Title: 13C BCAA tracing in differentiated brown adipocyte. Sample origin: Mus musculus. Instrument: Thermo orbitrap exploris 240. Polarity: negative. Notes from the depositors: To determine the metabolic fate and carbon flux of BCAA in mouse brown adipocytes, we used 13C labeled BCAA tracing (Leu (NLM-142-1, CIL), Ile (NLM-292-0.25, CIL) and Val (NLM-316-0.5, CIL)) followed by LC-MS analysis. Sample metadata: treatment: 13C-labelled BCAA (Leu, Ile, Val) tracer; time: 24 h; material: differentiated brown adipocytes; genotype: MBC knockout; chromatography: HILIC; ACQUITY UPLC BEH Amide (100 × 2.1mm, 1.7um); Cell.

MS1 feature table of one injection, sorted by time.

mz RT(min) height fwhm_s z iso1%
374.992 5.47 8.9e4 17 - -
235.954 5.49 1.5e5 13 - -
373.084 5.51 6.9e5 3 1 16
229.135 5.51 5.1e5 3 1 13
414.097 5.51 3.2e5 3 - -
449.070 5.51 2.2e5 3 - -
436.080 5.51 1.8e5 3 - -
455.087 5.51 1.7e5 3 - -
389.058 5.51 1.7e5 3 - -
194.906 5.51 1.5e5 8 - -
531.073 5.51 1.1e5 3 - -
273.125 5.51 8.8e4 2 - -
409.061 5.51 8.4e4 3 - -
278.001 5.51 7.5e4 13 - -
324.051 5.51 7.1e4 3 - -
471.061 5.51 7.1e4 4 - -
433.093 5.51 6.9e4 4 - -
179.038 5.52 1.2e5 9 - -
281.099 5.52 7.9e4 3 - -
124.007 5.54 6.6e5 4 - -
223.020 5.54 1.1e5 20 - -
211.001 5.54 7.9e4 3 - -
208.985 5.55 6.0e5 3 - -
119.035 5.55 5.9e5 4 - -
363.999 5.55 1.1e5 3 - -
476.117 5.56 3.7e5 4 1 23
281.997 5.56 3.3e5 8 - -
217.048 5.56 3.1e5 4 - -
346.990 5.56 2.7e5 6 - -
244.067 5.56 2.1e5 8 - -
418.000 5.56 2.0e5 3 - -
79.957 5.56 1.2e5 3 - -
266.019 5.56 9.3e4 6 - -
353.007 5.56 9.0e4 4 - -
221.984 5.56 8.6e4 4 - -
219.045 5.56 7.8e4 4 - -
493.987 5.56 7.4e4 5 - -
408.044 5.56 7.3e4 6 - -
369.121 5.58 5.9e5 4 1 15
521.033 5.58 5.4e5 6 - -
306.087 5.58 3.8e5 6 1 12
143.035 5.58 3.4e5 3 - -
368.124 5.58 1.6e5 6 - -
531.166 5.58 1.1e5 3 - -
662.013 5.58 7.6e4 4 - -
86.000 5.58 7.1e4 88 - -
297.973 5.58 6.9e4 6 - -
787.031 5.58 6.9e4 4 - -
278.981 5.59 2.3e5 6 1 14
771.064 5.59 1.8e5 4 1 26
374.036 5.59 1.4e5 4 - -
874.096 5.61 1.0e6 4 1 48
79.957 5.61 4.8e5 4 - -
146.046 5.61 4.6e5 3 - -
125.007 5.61 3.7e5 5 - -
811.589 5.61 3.6e5 3 - -
122.976 5.61 3.3e5 4 - -
125.005 5.61 1.8e5 5 - -
137.987 5.61 1.6e5 3 - -
885.087 5.61 1.1e5 3 - -
293.049 5.61 8.8e4 8 - -
155.002 5.62 7.0e5 4 - -
896.078 5.62 1.7e5 4 - -
91.031 5.62 8.2e4 29 - -
193.035 5.62 8.0e4 15 - -
113.024 5.63 9.6e5 3 - -
206.010 5.63 5.8e5 7 - -
286.978 5.63 5.6e5 3 - -
364.092 5.63 3.1e5 6 1 9
411.983 5.63 2.9e5 6 - -
273.000 5.63 2.7e5 3 - -
543.015 5.63 2.1e5 3 - -
396.018 5.63 1.5e5 6 - -
492.120 5.63 1.3e5 4 - -
377.099 5.63 1.0e5 7 - -
153.067 5.63 8.9e4 3 - -
215.024 5.63 7.0e4 9 - -
327.063 5.65 9.9e5 3 - -
208.985 5.65 8.6e5 3 - -
217.083 5.65 4.4e5 4 1 13
385.085 5.65 4.2e5 3 - -
343.037 5.65 2.7e5 3 - -
369.109 5.65 2.3e5 10 1 14
179.038 5.65 1.6e5 8 - -
225.015 5.65 1.6e5 3 - -
409.066 5.65 1.2e5 3 - -
163.040 5.65 1.0e5 5 - -
193.026 5.65 7.8e4 3 - -
275.033 5.65 7.1e4 4 - -
164.035 5.65 6.8e4 4 - -
120.085 5.66 1.0e6 4 1 15
326.110 5.66 9.2e5 5 1 21
143.035 5.66 7.1e5 5 - -
383.122 5.66 6.1e5 3 - -
316.130 5.66 3.5e5 3 - -
75.009 5.66 3.5e5 44 - -
203.091 5.66 3.3e5 5 - -
323.079 5.66 2.9e5 5 - -
278.044 5.66 2.8e5 3 - -
279.078 5.66 2.7e5 5 - -
379.125 5.66 2.7e5 3 - -
338.056 5.66 2.4e5 5 1 21
293.069 5.66 2.3e5 5 - -
296.135 5.66 2.2e5 4 - -
265.044 5.66 2.0e5 4 - -
244.056 5.66 1.9e5 11 - -
344.072 5.66 1.8e5 8 - -
442.133 5.66 1.7e5 5 - -
269.088 5.66 1.6e5 11 - -
405.104 5.66 1.6e5 3 - -
114.936 5.66 1.5e5 8 - -
195.078 5.66 1.2e5 4 - -
203.074 5.66 1.2e5 14 - -
123.093 5.66 9.4e4 4 - -
324.094 5.66 9.0e4 14 - -
263.100 5.66 8.6e4 6 - -
211.000 5.66 8.0e4 4 - -
119.082 5.66 8.0e4 5 - -
300.149 5.66 7.6e4 3 - -
242.045 5.66 7.5e4 6 - -
219.065 5.66 6.9e4 4 - -
196.062 5.68 5.9e5 8 1 8
315.093 5.68 5.0e5 5 - -
376.125 5.68 2.4e5 9 1 19
285.083 5.68 2.4e5 7 - -
437.123 5.68 1.4e5 4 - -
463.093 5.68 1.4e5 7 - -
420.059 5.68 1.3e5 6 - -
427.126 5.68 1.2e5 11 - -
171.077 5.68 1.0e5 7 - -
261.048 5.68 9.8e4 4 - -
361.080 5.68 9.6e4 4 - -
322.083 5.68 8.7e4 10 - -
213.013 5.68 8.1e4 4 - -
375.141 5.68 7.7e4 4 - -
121.033 5.69 3.2e5 3 - -
193.072 5.69 1.7e5 5 - -
210.038 5.69 1.4e5 4 - -
191.020 5.69 8.8e4 15 - -
288.014 5.69 7.8e4 7 - -
150.042 5.69 7.2e4 7 - -
329.110 5.69 7.1e4 4 - -
259.120 5.71 3.0e5 5 1 11
483.173 5.71 2.7e5 5 1 15
373.135 5.71 1.1e5 5 - -
303.110 5.71 8.9e4 5 - -
352.057 5.71 7.3e4 6 - -
289.061 5.72 9.6e5 5 1 16
156.991 5.72 4.7e5 9 - -
469.125 5.72 2.6e5 6 1 27
214.029 5.72 7.6e4 6 - -
72.993 5.74 6.3e5 15 - -
149.045 5.74 5.6e5 4 - -
282.083 5.74 5.3e5 4 1 19
333.131 5.74 2.6e5 10 1 18
102.020 5.74 2.5e5 5 - -
328.107 5.74 1.6e5 9 - -
371.064 5.74 1.6e5 6 - -
260.980 5.74 1.1e5 11 - -
328.053 5.74 8.2e4 4 - -
246.049 5.74 8.1e4 4 - -
201.038 5.74 7.7e4 6 - -
196.002 5.74 7.3e4 8 - -
311.043 5.74 6.9e4 4 - -
75.036 5.75 8.6e5 9 - -
253.057 5.75 7.8e5 5 1 12
117.019 5.75 7.5e5 9 1 15
481.120 5.75 6.8e5 4 1 24
119.026 5.75 6.2e5 9 - -
299.006 5.75 6.0e5 7 1 7
131.035 5.75 5.5e5 5 - -
171.066 5.75 5.0e5 4 - -
223.020 5.75 4.6e5 8 1 8
155.011 5.75 4.5e5 5 - -
73.029 5.75 4.4e5 21 1 8
321.081 5.75 4.0e5 7 - -
546.173 5.75 3.5e5 5 - -
271.067 5.75 2.8e5 6 - -
275.054 5.75 2.4e5 9 1 11
116.929 5.75 2.3e5 16 - -
305.023 5.75 2.3e5 6 - -
261.059 5.75 2.2e5 6 - -
225.062 5.75 2.1e5 10 - -
85.029 5.75 2.0e5 10 - -
337.054 5.75 1.9e5 8 - -
320.997 5.75 1.4e5 7 - -
403.083 5.75 1.4e5 7 - -
153.067 5.75 1.3e5 3 - -
279.089 5.75 1.3e5 4 - -
335.075 5.75 1.2e5 3 - -
125.024 5.75 1.1e5 7 - -
258.982 5.75 1.1e5 11 - -
95.014 5.75 1.1e5 6 - -
328.071 5.75 1.1e5 5 - -
127.001 5.75 1.0e5 9 - -
133.014 5.75 1.0e5 22 - -
222.062 5.75 9.2e4 8 - -
298.115 5.75 9.2e4 5 - -
419.057 5.75 8.7e4 6 - -
153.017 5.75 8.6e4 9 - -
